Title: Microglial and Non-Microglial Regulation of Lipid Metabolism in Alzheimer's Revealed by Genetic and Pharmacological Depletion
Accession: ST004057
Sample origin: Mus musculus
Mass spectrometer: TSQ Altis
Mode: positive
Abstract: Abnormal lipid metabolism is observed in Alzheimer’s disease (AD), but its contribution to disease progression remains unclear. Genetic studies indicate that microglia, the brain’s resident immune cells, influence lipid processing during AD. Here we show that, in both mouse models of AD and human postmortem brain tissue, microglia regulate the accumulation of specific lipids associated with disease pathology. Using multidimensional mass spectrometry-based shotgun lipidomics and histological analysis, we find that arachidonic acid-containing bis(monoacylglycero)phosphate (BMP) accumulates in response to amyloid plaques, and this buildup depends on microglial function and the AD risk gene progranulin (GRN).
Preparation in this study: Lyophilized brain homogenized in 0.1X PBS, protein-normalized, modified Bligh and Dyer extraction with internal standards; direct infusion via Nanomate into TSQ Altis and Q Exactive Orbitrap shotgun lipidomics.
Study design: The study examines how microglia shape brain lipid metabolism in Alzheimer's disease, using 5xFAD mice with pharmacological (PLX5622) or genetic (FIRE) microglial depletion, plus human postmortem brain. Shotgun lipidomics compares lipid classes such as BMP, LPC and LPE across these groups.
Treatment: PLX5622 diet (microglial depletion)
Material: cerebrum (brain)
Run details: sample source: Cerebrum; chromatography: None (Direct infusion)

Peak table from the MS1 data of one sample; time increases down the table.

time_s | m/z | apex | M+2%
4 | 660.1 | 1.7e5 | -
5 | 884.9 | 1.9e5 | -
5 | 660.9 | 1.2e5 | -
6 | 962.2 | 1.7e5 | -
6 | 746.6 | 1.2e6 | -
6 | 880.5 | 2.5e5 | -
6 | 987.5 | 2.1e5 | -
7 | 828.4 | 5.9e5 | -
7 | 688.7 | 2.9e5 | -
7 | 670.9 | 1.4e5 | -
7 | 933.2 | 1.4e5 | -
8 | 892.3 | 2.2e5 | -
8 | 996.1 | 1.7e5 | -
9 | 748.1 | 8.9e5 | -
9 | 909.4 | 3.7e5 | -
9 | 864.9 | 2.8e5 | -
9 | 619.7 | 2.1e5 | -
9 | 610.2 | 1.9e5 | -
9 | 957.6 | 1.8e5 | -
9 | 612.1 | 1.7e5 | -
10 | 778.0 | 7.1e5 | -
10 | 630.5 | 2.9e5 | -
10 | 910.9 | 2.2e5 | -
10 | 887.5 | 3.1e5 | -
10 | 924.7 | 2.3e5 | -
10 | 882.0 | 1.7e5 | -
10 | 980.1 | 1.4e5 | -
11 | 718.4 | 3.4e5 | -
11 | 926.6 | 2.7e5 | -
11 | 611.3 | 2.3e5 | -
11 | 923.0 | 1.6e5 | -
12 | 870.3 | 2.9e5 | -
12 | 652.5 | 2.4e5 | -
12 | 885.3 | 2.4e5 | -
12 | 981.1 | 2.0e5 | -
12 | 639.9 | 2.0e5 | -
12 | 951.1 | 1.8e5 | -
12 | 644.1 | 1.5e5 | -
13 | 748.9 | 6.2e5 | -
13 | 603.8 | 2.8e5 | -
